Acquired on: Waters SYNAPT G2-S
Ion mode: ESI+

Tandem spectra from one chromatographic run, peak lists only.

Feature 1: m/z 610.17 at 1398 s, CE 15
355.06 [100%]
266.99 [47%]
221.08 [44%]
281.04 [37%]
356.06 [28%]
400.98 [22%]
147.06 [19%]
267.99 [19%]
357.06 [18%]
610.18 [11%]

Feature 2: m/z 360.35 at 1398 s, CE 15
360.36 [100%]
268.30 [53%]
268.29 [12%]
91.05 [11%]
269.30 [9%]
323.58 [5%]
222.05 [4%]
268.64 [4%]
261.72 [4%]
158.19 [3%]

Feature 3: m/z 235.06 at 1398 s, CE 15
190.27 [100%]
93.22 [88%]
101.30 [84%]
151.94 [73%]
147.06 [61%]
210.75 [61%]
211.31 [59%]
215.81 [50%]
159.44 [48%]
120.02 [45%]

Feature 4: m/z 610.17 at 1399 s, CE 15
355.06 [100%]
266.99 [68%]
281.05 [44%]
221.08 [31%]
356.06 [29%]
326.96 [18%]
147.06 [16%]
357.06 [15%]
400.98 [14%]
282.05 [13%]

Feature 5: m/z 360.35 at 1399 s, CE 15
360.36 [100%]
268.29 [37%]
269.30 [17%]
91.05 [11%]
92.06 [4%]
269.21 [3%]
288.72 [3%]
324.17 [3%]
286.43 [3%]
242.99 [3%]

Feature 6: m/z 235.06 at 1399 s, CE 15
132.53 [100%]
139.12 [93%]
86.00 [82%]
217.69 [61%]

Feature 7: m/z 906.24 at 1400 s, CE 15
341.01 [100%]
355.06 [99%]
221.08 [94%]
281.05 [79%]
429.08 [78%]
430.08 [60%]
906.24 [50%]
281.04 [35%]
283.04 [29%]
342.01 [29%]

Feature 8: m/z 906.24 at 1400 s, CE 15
355.06 [100%]
429.08 [93%]
341.01 [83%]
221.08 [83%]
207.03 [67%]
147.06 [41%]
906.24 [40%]
356.07 [40%]
281.05 [34%]
430.08 [31%]

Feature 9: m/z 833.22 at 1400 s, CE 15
281.05 [100%]
355.06 [90%]
341.01 [48%]
833.23 [48%]
221.08 [46%]
357.06 [36%]
266.99 [33%]
221.07 [33%]
282.05 [31%]
207.03 [26%]

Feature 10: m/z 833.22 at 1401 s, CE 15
355.06 [100%]
356.06 [62%]
281.04 [61%]
147.06 [43%]
221.08 [42%]
357.06 [26%]
207.03 [23%]
282.05 [23%]
266.99 [21%]
833.22 [20%]

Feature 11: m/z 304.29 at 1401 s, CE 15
304.29 [100%]
91.01 [22%]
218.04 [22%]
124.12 [21%]
212.23 [20%]
126.39 [20%]
91.05 [19%]
186.39 [19%]
142.59 [18%]
56.72 [18%]

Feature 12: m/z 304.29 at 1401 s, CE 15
304.29 [100%]
91.05 [62%]
304.30 [36%]
212.23 [32%]
212.24 [29%]
213.24 [21%]
172.37 [16%]
212.79 [14%]
57.97 [14%]
212.87 [12%]

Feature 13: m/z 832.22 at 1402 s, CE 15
355.06 [100%]
281.04 [84%]
341.01 [41%]
832.22 [36%]
221.08 [33%]
266.99 [31%]
356.06 [30%]
207.03 [27%]
282.05 [21%]
357.06 [19%]

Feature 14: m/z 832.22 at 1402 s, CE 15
355.06 [100%]
281.04 [77%]
221.08 [52%]
356.06 [43%]
341.01 [22%]
832.23 [21%]
207.03 [20%]
266.99 [18%]
282.04 [18%]
147.06 [17%]

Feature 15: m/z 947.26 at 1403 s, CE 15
947.27 [100%]
105.17 [88%]
162.05 [85%]
637.67 [84%]
817.94 [79%]
50.08 [74%]
740.16 [72%]
624.24 [68%]
810.94 [68%]
161.18 [66%]

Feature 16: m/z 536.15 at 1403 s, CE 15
281.05 [100%]
147.06 [52%]
282.04 [32%]
326.96 [29%]
283.04 [27%]
415.03 [26%]
265.01 [22%]
341.01 [18%]
282.05 [15%]
207.02 [13%]

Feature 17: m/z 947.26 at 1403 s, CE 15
875.35 [100%]
281.48 [89%]
177.05 [51%]
947.26 [47%]
656.40 [45%]
392.55 [43%]
491.55 [39%]
914.19 [37%]
261.05 [36%]
599.55 [36%]

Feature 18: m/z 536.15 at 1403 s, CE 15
281.05 [100%]
147.06 [71%]
282.05 [58%]
281.04 [57%]
265.01 [34%]
326.96 [29%]
207.03 [22%]
415.02 [21%]
283.05 [20%]
73.05 [19%]

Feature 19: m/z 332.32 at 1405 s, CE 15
332.32 [100%]
240.26 [70%]
91.05 [24%]
241.26 [10%]
164.96 [5%]
166.98 [4%]
75.25 [4%]
68.86 [3%]
141.67 [3%]
167.33 [3%]

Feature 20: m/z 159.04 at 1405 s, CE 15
66.54 [100%]
140.80 [79%]
119.00 [62%]
114.12 [41%]
117.00 [41%]

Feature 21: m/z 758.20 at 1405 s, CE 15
281.04 [100%]
341.01 [43%]
221.08 [39%]
429.08 [30%]
758.21 [29%]
147.06 [29%]
282.04 [27%]
207.03 [19%]
415.03 [16%]
503.09 [14%]

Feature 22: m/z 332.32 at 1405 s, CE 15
332.32 [100%]
240.26 [61%]
91.05 [28%]
241.27 [9%]
138.95 [5%]
92.26 [2%]
219.01 [2%]
201.90 [2%]
58.06 [1%]
285.23 [1%]

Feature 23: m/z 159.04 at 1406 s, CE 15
131.02 [100%]
141.03 [69%]
84.64 [59%]
128.37 [54%]
129.03 [54%]
103.02 [51%]
52.13 [49%]
139.22 [41%]
86.03 [38%]

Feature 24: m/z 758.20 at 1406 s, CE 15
281.04 [100%]
341.01 [47%]
282.05 [33%]
758.20 [32%]
355.06 [28%]
207.03 [25%]
147.06 [21%]
221.08 [20%]
266.99 [20%]
415.03 [20%]

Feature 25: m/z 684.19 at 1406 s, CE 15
341.01 [100%]
429.08 [58%]
355.06 [50%]
342.01 [45%]
147.06 [38%]
207.03 [35%]
221.08 [31%]
430.08 [31%]
266.99 [29%]
281.05 [27%]

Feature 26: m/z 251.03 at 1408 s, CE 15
131.01 [100%]
103.42 [70%]
71.92 [67%]
138.99 [62%]
219.77 [60%]
125.43 [58%]
63.92 [57%]
116.28 [54%]
110.05 [52%]
117.25 [52%]

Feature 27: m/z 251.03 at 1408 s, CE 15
208.56 [100%]
92.49 [66%]
59.70 [62%]
233.49 [49%]
83.80 [45%]
123.63 [43%]
58.03 [35%]
248.62 [32%]
51.07 [29%]
127.96 [29%]

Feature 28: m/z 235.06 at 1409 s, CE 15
84.12 [100%]
141.24 [94%]
162.84 [91%]
97.55 [87%]
139.60 [85%]
61.48 [80%]
101.46 [79%]
182.31 [79%]
50.60 [79%]
116.87 [78%]

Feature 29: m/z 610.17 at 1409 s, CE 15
355.06 [100%]
266.99 [79%]
281.05 [69%]
221.08 [55%]
356.06 [37%]
147.06 [31%]
357.06 [25%]
282.05 [19%]
326.96 [16%]
610.18 [14%]

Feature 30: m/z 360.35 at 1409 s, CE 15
360.36 [100%]
268.30 [63%]
269.30 [12%]
91.05 [12%]
164.95 [9%]
312.34 [6%]
140.97 [6%]
328.53 [5%]
327.61 [5%]
334.80 [4%]

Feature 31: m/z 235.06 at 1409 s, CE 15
199.49 [100%]
178.98 [71%]
138.95 [55%]
219.94 [55%]
235.05 [45%]
176.04 [41%]
90.99 [33%]
139.95 [33%]
138.95 [27%]

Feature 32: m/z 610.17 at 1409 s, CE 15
355.06 [100%]
266.99 [71%]
221.08 [40%]
356.06 [31%]
281.05 [28%]
147.06 [22%]
400.98 [17%]
267.99 [15%]
73.05 [14%]
610.17 [13%]

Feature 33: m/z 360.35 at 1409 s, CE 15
360.35 [100%]
268.29 [56%]
91.05 [42%]
269.30 [28%]
268.30 [27%]
111.09 [5%]
57.89 [5%]
279.13 [4%]
283.26 [4%]
226.65 [3%]

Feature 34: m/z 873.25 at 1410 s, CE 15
785.97 [100%]
297.55 [98%]
128.79 [91%]
498.87 [88%]
241.36 [86%]
136.88 [82%]
441.65 [82%]
798.66 [82%]
62.38 [79%]
646.42 [78%]

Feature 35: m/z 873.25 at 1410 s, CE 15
867.59 [100%]
446.04 [95%]
469.56 [94%]
518.98 [92%]
280.80 [77%]
440.18 [77%]
867.04 [77%]
670.88 [76%]
707.42 [73%]
519.22 [66%]

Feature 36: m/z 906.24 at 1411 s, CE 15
355.06 [100%]
281.04 [74%]
429.08 [61%]
221.08 [48%]
906.23 [38%]
430.08 [35%]
341.01 [35%]
342.01 [24%]
207.03 [16%]
843.44 [15%]

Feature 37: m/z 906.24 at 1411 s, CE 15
429.08 [100%]
221.08 [68%]
341.01 [65%]
281.05 [48%]
430.08 [39%]
906.23 [39%]
355.07 [32%]
355.06 [29%]
356.07 [27%]
266.99 [24%]

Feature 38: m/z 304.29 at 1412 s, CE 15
304.29 [100%]
212.24 [64%]
91.05 [51%]
128.09 [28%]
140.46 [27%]
52.27 [25%]
130.79 [24%]
282.40 [23%]
290.30 [22%]
54.75 [22%]

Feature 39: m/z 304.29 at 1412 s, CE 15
304.29 [100%]
212.24 [43%]
213.24 [15%]
265.01 [14%]
91.06 [13%]
258.54 [13%]
259.48 [12%]
251.00 [10%]
273.02 [9%]
138.48 [8%]

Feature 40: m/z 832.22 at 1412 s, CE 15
355.06 [100%]
281.04 [66%]
221.08 [38%]
356.06 [32%]
357.06 [25%]
266.99 [24%]
832.22 [18%]
341.01 [18%]
282.04 [14%]
326.96 [14%]

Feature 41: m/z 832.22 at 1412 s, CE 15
355.06 [100%]
281.04 [61%]
221.08 [49%]
356.06 [33%]
832.22 [25%]
147.06 [24%]
266.99 [22%]
341.01 [15%]
429.08 [14%]
326.96 [13%]

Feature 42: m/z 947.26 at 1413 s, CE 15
63.60 [100%]
889.88 [87%]
814.51 [84%]
105.20 [82%]
805.66 [79%]
182.99 [78%]
778.17 [76%]
539.16 [74%]
898.97 [72%]
795.10 [71%]

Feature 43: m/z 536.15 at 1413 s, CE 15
281.04 [100%]
282.04 [29%]
326.96 [19%]
147.06 [12%]
265.02 [11%]
415.03 [11%]
283.05 [10%]
327.96 [10%]
73.05 [7%]
421.55 [5%]

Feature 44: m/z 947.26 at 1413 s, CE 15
865.42 [100%]
272.81 [93%]
321.23 [87%]
204.92 [82%]
627.02 [76%]
647.11 [76%]
704.60 [75%]
341.67 [62%]
487.37 [62%]
690.43 [61%]

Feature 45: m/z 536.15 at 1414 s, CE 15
281.04 [100%]
282.05 [32%]
326.96 [23%]
147.06 [19%]
265.02 [11%]
207.03 [11%]
536.16 [8%]
148.06 [8%]
283.04 [7%]
149.04 [7%]

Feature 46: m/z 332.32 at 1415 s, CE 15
332.32 [100%]
240.26 [75%]
91.05 [24%]
241.27 [7%]
92.06 [5%]
104.21 [4%]
201.00 [4%]
156.93 [3%]
175.77 [3%]
137.32 [3%]

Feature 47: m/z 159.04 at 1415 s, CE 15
52.93 [100%]
151.59 [48%]
132.96 [39%]
131.71 [30%]
58.33 [28%]
150.52 [25%]
128.29 [17%]
141.03 [14%]

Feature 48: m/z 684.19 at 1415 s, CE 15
341.01 [100%]
429.08 [48%]
342.01 [32%]
221.08 [30%]
430.08 [27%]
355.06 [23%]
207.03 [21%]
281.05 [21%]
266.99 [18%]
343.01 [16%]

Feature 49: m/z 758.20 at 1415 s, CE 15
281.05 [100%]
341.01 [42%]
147.06 [34%]
221.08 [33%]
266.99 [26%]
326.96 [25%]
758.21 [25%]
282.05 [24%]
355.06 [18%]
429.08 [18%]

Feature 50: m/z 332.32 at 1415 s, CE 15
332.32 [100%]
240.26 [51%]
91.05 [28%]
219.01 [4%]
241.27 [4%]
241.26 [3%]
92.05 [3%]
65.04 [2%]
242.27 [2%]
138.95 [2%]

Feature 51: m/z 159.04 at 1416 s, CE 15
97.01 [100%]
98.01 [63%]

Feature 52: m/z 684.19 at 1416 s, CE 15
341.01 [100%]
429.08 [56%]
342.01 [41%]
221.08 [34%]
355.06 [32%]
430.08 [27%]
343.01 [25%]
266.99 [24%]
281.05 [20%]
684.18 [18%]

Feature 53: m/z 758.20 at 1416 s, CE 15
281.05 [100%]
341.01 [36%]
221.08 [26%]
282.05 [21%]
147.06 [18%]
503.10 [16%]
758.20 [15%]
207.03 [15%]
415.03 [13%]
355.06 [13%]

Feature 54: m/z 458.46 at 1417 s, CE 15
366.40 [100%]
458.46 [63%]
212.23 [21%]
349.84 [14%]
429.19 [14%]
367.41 [14%]
366.41 [13%]
253.60 [13%]
401.84 [13%]
121.99 [13%]

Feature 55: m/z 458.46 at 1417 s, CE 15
458.46 [100%]
366.40 [67%]
212.23 [50%]
458.47 [37%]
367.40 [21%]
454.52 [20%]
430.59 [18%]
418.17 [16%]
173.94 [14%]
403.53 [13%]

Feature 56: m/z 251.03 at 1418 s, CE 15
98.49 [100%]
53.55 [86%]
80.77 [86%]
214.42 [85%]
122.94 [76%]
67.97 [65%]
149.61 [64%]
119.40 [62%]
66.46 [60%]
91.15 [60%]

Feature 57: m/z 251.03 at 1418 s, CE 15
132.06 [100%]
214.40 [91%]
246.67 [84%]
153.25 [56%]
174.51 [45%]
210.99 [44%]
218.70 [44%]
78.98 [41%]
246.54 [41%]
122.09 [38%]

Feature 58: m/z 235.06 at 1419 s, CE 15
71.23 [100%]
219.64 [97%]
169.08 [96%]
117.46 [95%]
99.84 [90%]
116.06 [88%]
149.10 [85%]
87.41 [83%]
201.49 [74%]
69.25 [73%]

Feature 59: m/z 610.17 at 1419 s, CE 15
355.06 [100%]
266.99 [71%]
221.08 [41%]
281.04 [35%]
147.06 [34%]
400.98 [22%]
282.04 [20%]
356.06 [20%]
357.06 [19%]
267.99 [18%]

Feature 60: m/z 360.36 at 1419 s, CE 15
360.36 [100%]
268.29 [62%]
269.30 [15%]
91.05 [12%]
321.51 [4%]
276.23 [4%]
66.46 [3%]
89.88 [3%]
270.30 [3%]
242.08 [3%]

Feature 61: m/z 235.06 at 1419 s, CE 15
150.09 [100%]
55.73 [58%]
96.06 [44%]
146.81 [37%]
235.06 [35%]
138.95 [29%]
194.19 [27%]

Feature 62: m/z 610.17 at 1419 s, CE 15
355.06 [100%]
266.99 [63%]
221.08 [39%]
356.06 [39%]
610.17 [32%]
281.05 [31%]
357.06 [21%]
147.06 [20%]
282.04 [15%]
268.99 [15%]

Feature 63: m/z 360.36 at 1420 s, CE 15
360.35 [100%]
268.30 [29%]
91.05 [9%]
269.30 [7%]
268.31 [4%]
92.06 [4%]
208.11 [4%]
270.30 [3%]
269.31 [2%]
238.20 [2%]

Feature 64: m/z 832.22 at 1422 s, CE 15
355.06 [100%]
281.04 [58%]
221.08 [33%]
832.22 [32%]
356.06 [32%]
266.99 [20%]
341.01 [19%]
282.04 [19%]
357.06 [17%]
207.03 [15%]

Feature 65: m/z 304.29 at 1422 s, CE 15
304.29 [100%]
212.23 [70%]
135.72 [29%]
138.95 [14%]
299.64 [14%]
91.05 [12%]
282.99 [11%]
99.30 [9%]
56.59 [9%]
92.13 [9%]

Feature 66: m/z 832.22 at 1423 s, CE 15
355.06 [100%]
281.05 [44%]
267.00 [22%]
832.22 [21%]
221.08 [20%]
356.06 [19%]
281.04 [19%]
341.01 [18%]
429.08 [16%]
282.05 [15%]

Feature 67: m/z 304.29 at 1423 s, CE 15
304.30 [100%]
304.29 [95%]
212.23 [95%]
91.05 [53%]
84.87 [33%]
58.06 [24%]
125.26 [22%]
195.98 [22%]
122.05 [21%]
211.53 [19%]

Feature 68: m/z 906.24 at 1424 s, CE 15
355.06 [100%]
429.08 [78%]
221.08 [59%]
341.01 [55%]
281.05 [43%]
906.24 [34%]
73.05 [32%]
430.08 [29%]
147.06 [18%]
207.03 [18%]

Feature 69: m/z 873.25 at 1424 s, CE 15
475.54 [100%]
669.49 [81%]
283.57 [72%]
420.14 [72%]
731.91 [55%]
188.54 [49%]
716.33 [48%]
366.55 [47%]
447.03 [46%]
497.81 [43%]

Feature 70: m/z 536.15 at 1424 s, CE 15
281.04 [100%]
282.04 [43%]
147.06 [42%]
326.96 [30%]
265.01 [24%]
283.04 [20%]
415.03 [17%]
341.01 [11%]
416.03 [9%]
148.06 [9%]

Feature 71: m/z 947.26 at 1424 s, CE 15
312.93 [100%]
465.04 [74%]
947.26 [57%]
447.13 [50%]
672.58 [50%]
456.85 [47%]
463.10 [47%]
410.19 [45%]
590.85 [45%]
281.04 [43%]

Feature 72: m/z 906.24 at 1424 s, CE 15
355.06 [100%]
341.01 [99%]
429.08 [60%]
221.08 [49%]
281.05 [48%]
906.23 [34%]
342.01 [28%]
266.99 [28%]
430.08 [27%]
906.22 [20%]

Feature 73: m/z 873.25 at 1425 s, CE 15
313.54 [100%]
420.54 [93%]
445.05 [85%]
344.99 [74%]
384.09 [72%]
873.23 [72%]
366.54 [67%]
634.98 [65%]
280.79 [57%]
366.02 [57%]

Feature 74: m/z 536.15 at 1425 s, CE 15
281.04 [100%]
283.04 [26%]
282.04 [23%]
147.06 [19%]
326.95 [15%]
326.96 [15%]
503.10 [12%]
221.08 [12%]
415.02 [10%]
416.02 [10%]

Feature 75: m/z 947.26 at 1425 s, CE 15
914.05 [100%]
603.58 [78%]
114.89 [74%]
601.53 [66%]
251.03 [58%]
358.97 [56%]
575.61 [52%]
235.31 [48%]
255.07 [48%]
700.65 [48%]

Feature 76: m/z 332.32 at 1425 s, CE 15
332.32 [100%]
240.26 [52%]
91.05 [19%]
241.27 [9%]
138.95 [4%]
65.10 [3%]
181.96 [3%]
182.22 [3%]
64.63 [3%]
86.84 [3%]

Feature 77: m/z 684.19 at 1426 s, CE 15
341.01 [100%]
429.08 [51%]
355.06 [40%]
684.19 [33%]
342.01 [31%]
207.03 [31%]
430.08 [26%]
221.08 [26%]
147.06 [25%]
343.01 [19%]

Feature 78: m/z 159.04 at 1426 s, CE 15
117.00 [100%]
123.03 [86%]
64.72 [69%]
73.94 [54%]
93.00 [52%]
101.00 [52%]
114.85 [50%]
159.04 [45%]
81.51 [33%]

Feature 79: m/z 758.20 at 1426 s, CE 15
281.04 [100%]
341.01 [35%]
758.20 [24%]
429.08 [22%]
221.08 [17%]
147.06 [17%]
355.06 [16%]
283.04 [14%]
415.03 [13%]
503.10 [13%]

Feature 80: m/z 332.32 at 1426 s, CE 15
332.32 [100%]
240.26 [53%]
91.05 [29%]
241.27 [20%]
219.01 [3%]
79.05 [3%]
186.98 [3%]
138.95 [2%]
140.96 [2%]
242.27 [2%]

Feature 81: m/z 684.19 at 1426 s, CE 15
341.01 [100%]
342.01 [53%]
429.08 [48%]
207.03 [41%]
355.06 [41%]
221.08 [38%]
147.06 [30%]
343.01 [25%]
266.99 [25%]
281.05 [25%]

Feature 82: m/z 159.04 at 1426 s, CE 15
131.01 [100%]
98.29 [88%]

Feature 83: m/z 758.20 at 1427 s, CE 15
281.04 [100%]
341.01 [35%]
221.08 [34%]
282.04 [26%]
355.06 [23%]
503.10 [20%]
147.06 [19%]
207.03 [17%]
326.96 [15%]
283.04 [13%]

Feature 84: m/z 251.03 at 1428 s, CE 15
51.27 [100%]
129.23 [87%]
56.67 [75%]
85.00 [71%]
139.02 [70%]
59.05 [70%]
197.18 [63%]
92.13 [62%]
71.58 [61%]
137.72 [61%]

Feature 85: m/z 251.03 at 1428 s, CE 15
64.44 [100%]
57.77 [89%]
245.59 [89%]
57.83 [86%]
61.61 [85%]
73.56 [82%]
212.98 [82%]
116.02 [79%]
207.32 [57%]
82.35 [54%]

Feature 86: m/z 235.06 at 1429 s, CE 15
108.59 [100%]
203.57 [54%]
113.83 [49%]
117.50 [49%]
123.39 [48%]
96.50 [45%]
93.69 [44%]
68.74 [43%]
76.76 [42%]
85.81 [42%]

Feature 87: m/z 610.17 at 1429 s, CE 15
355.06 [100%]
281.04 [60%]
266.99 [52%]
221.08 [51%]
356.06 [40%]
357.06 [25%]
147.06 [24%]
610.17 [17%]
400.97 [15%]
73.05 [14%]

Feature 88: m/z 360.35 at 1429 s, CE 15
360.36 [100%]
268.29 [45%]
91.05 [22%]
91.05 [7%]
269.30 [4%]
297.29 [3%]
129.92 [3%]
160.04 [3%]
299.53 [3%]
324.38 [2%]

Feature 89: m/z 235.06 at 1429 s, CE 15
59.06 [100%]
69.09 [68%]
220.01 [63%]
235.06 [57%]
176.09 [56%]
178.79 [43%]
219.22 [43%]

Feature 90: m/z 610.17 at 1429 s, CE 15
355.06 [100%]
266.99 [63%]
221.08 [49%]
281.04 [47%]
356.06 [38%]
357.06 [25%]
147.06 [21%]
73.05 [15%]
400.98 [14%]
610.17 [12%]

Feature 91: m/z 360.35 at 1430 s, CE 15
360.35 [100%]
268.29 [45%]
91.05 [22%]
269.30 [14%]
279.14 [10%]
92.06 [9%]
274.33 [5%]
58.22 [4%]
268.37 [3%]
345.43 [3%]

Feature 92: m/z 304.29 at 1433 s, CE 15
304.29 [100%]
61.87 [48%]
212.23 [47%]
126.44 [38%]
213.59 [36%]
91.05 [36%]
249.21 [32%]
155.00 [27%]
64.97 [25%]
165.42 [25%]

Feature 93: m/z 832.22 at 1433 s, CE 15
355.06 [100%]
281.04 [45%]
221.08 [32%]
356.06 [29%]
832.22 [20%]
266.99 [18%]
415.03 [18%]
341.01 [16%]
357.06 [14%]
429.08 [12%]

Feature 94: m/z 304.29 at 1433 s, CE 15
212.23 [100%]
304.30 [54%]
91.05 [32%]
260.68 [7%]
255.72 [5%]
273.34 [5%]
118.62 [5%]
253.06 [5%]
243.13 [5%]
129.03 [4%]

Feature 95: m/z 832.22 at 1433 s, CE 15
355.06 [100%]
281.05 [96%]
221.08 [40%]
356.06 [38%]
832.22 [26%]
147.06 [22%]
207.03 [22%]
356.07 [20%]
266.99 [19%]
341.01 [18%]

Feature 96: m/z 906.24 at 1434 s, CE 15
355.06 [100%]
429.08 [70%]
341.01 [62%]
281.04 [47%]
430.08 [45%]
221.08 [44%]
431.07 [27%]
906.23 [25%]
207.03 [25%]
356.06 [22%]

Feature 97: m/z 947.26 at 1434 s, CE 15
626.47 [100%]
912.18 [86%]
529.43 [84%]
290.06 [83%]
513.33 [77%]
795.08 [77%]
947.27 [77%]
521.51 [76%]
725.14 [75%]
360.32 [70%]

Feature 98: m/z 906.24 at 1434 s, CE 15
355.06 [100%]
281.04 [71%]
341.01 [65%]
429.08 [62%]
341.02 [32%]
342.01 [29%]
906.25 [28%]
221.08 [28%]
221.07 [26%]
266.99 [24%]

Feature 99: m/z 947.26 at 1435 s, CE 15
531.92 [100%]
177.05 [56%]
690.61 [54%]
61.00 [51%]
303.05 [50%]
709.24 [50%]
648.84 [37%]
652.20 [35%]
57.30 [31%]
451.04 [31%]

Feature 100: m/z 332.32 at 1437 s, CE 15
332.32 [100%]
240.26 [39%]
91.05 [21%]
241.27 [8%]
92.06 [4%]
138.95 [3%]
99.84 [3%]
64.33 [2%]
161.31 [2%]
162.98 [2%]

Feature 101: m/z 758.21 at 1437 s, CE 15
281.04 [100%]
341.01 [30%]
415.03 [27%]
282.04 [25%]
147.06 [22%]
221.08 [22%]
758.20 [17%]
355.06 [17%]
326.96 [15%]
207.03 [13%]

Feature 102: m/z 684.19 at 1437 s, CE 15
341.01 [100%]
429.08 [75%]
355.06 [59%]
342.01 [42%]
221.08 [41%]
430.08 [39%]
281.05 [39%]
684.19 [39%]
207.03 [34%]
266.99 [33%]

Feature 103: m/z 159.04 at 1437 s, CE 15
117.00 [100%]
89.00 [65%]

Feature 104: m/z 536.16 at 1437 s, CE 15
281.05 [100%]
282.05 [31%]
326.96 [19%]
415.03 [18%]
265.02 [18%]
147.06 [15%]
221.08 [15%]
341.01 [9%]
224.06 [8%]
221.08 [7%]

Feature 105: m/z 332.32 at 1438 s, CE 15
332.32 [100%]
240.26 [63%]
91.05 [22%]
241.27 [12%]
138.95 [2%]
261.06 [2%]
201.64 [2%]
219.01 [2%]
65.04 [2%]
202.97 [2%]

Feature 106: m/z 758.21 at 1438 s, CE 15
281.05 [100%]
341.01 [66%]
282.04 [41%]
147.06 [30%]
221.08 [28%]
207.03 [23%]
355.06 [23%]
429.08 [22%]
266.99 [18%]
326.96 [17%]

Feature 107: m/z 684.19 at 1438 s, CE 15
341.01 [100%]
429.08 [51%]
266.99 [40%]
221.08 [39%]
207.03 [35%]
355.06 [31%]
343.01 [28%]
342.01 [25%]
281.04 [23%]
684.19 [21%]

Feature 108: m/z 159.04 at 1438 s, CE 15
111.02 [100%]
142.65 [58%]

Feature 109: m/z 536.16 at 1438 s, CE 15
281.04 [100%]
147.06 [35%]
282.05 [22%]
283.04 [12%]
326.96 [11%]
149.04 [11%]
282.04 [11%]
221.08 [10%]
520.13 [7%]
265.02 [7%]

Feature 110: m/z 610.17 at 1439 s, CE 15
355.06 [100%]
266.99 [75%]
221.08 [43%]
281.05 [40%]
356.06 [32%]
610.17 [24%]
400.98 [24%]
357.06 [21%]
282.05 [17%]
147.06 [16%]

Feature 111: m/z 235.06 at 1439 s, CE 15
211.15 [100%]
58.71 [97%]
113.59 [97%]
116.15 [90%]
198.00 [85%]
100.04 [82%]
222.47 [79%]
145.90 [74%]
177.05 [67%]
50.25 [56%]

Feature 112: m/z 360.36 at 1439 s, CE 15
360.35 [100%]
91.05 [22%]
268.30 [20%]
268.29 [19%]
269.30 [13%]
115.83 [8%]
134.09 [4%]
269.30 [4%]
248.20 [4%]
74.92 [3%]

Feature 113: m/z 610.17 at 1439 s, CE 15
355.06 [100%]
266.99 [48%]
281.05 [33%]
221.08 [31%]
356.06 [31%]
147.06 [19%]
400.98 [19%]
282.04 [13%]
267.99 [12%]
268.99 [12%]

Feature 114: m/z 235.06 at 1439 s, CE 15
235.06 [100%]
113.77 [43%]
138.95 [34%]
216.20 [34%]

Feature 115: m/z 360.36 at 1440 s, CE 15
360.36 [100%]
268.29 [18%]
268.30 [15%]
91.05 [11%]
261.12 [3%]
326.61 [3%]
336.11 [3%]
269.56 [2%]
177.72 [2%]
269.29 [2%]

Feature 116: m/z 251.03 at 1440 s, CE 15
98.29 [100%]
74.61 [74%]
82.60 [62%]
73.06 [61%]
169.78 [61%]
135.55 [57%]
176.19 [53%]
224.00 [52%]
156.89 [51%]
152.24 [45%]

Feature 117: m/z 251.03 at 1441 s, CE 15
108.24 [100%]
100.58 [83%]
223.17 [77%]
100.97 [74%]
231.38 [53%]
153.14 [49%]
154.83 [49%]
120.47 [38%]
183.66 [36%]
204.82 [36%]

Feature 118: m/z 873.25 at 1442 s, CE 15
179.79 [100%]
636.08 [86%]
356.78 [79%]
90.39 [73%]
662.56 [66%]
383.50 [64%]
500.98 [64%]
504.48 [64%]
615.22 [64%]
365.16 [63%]
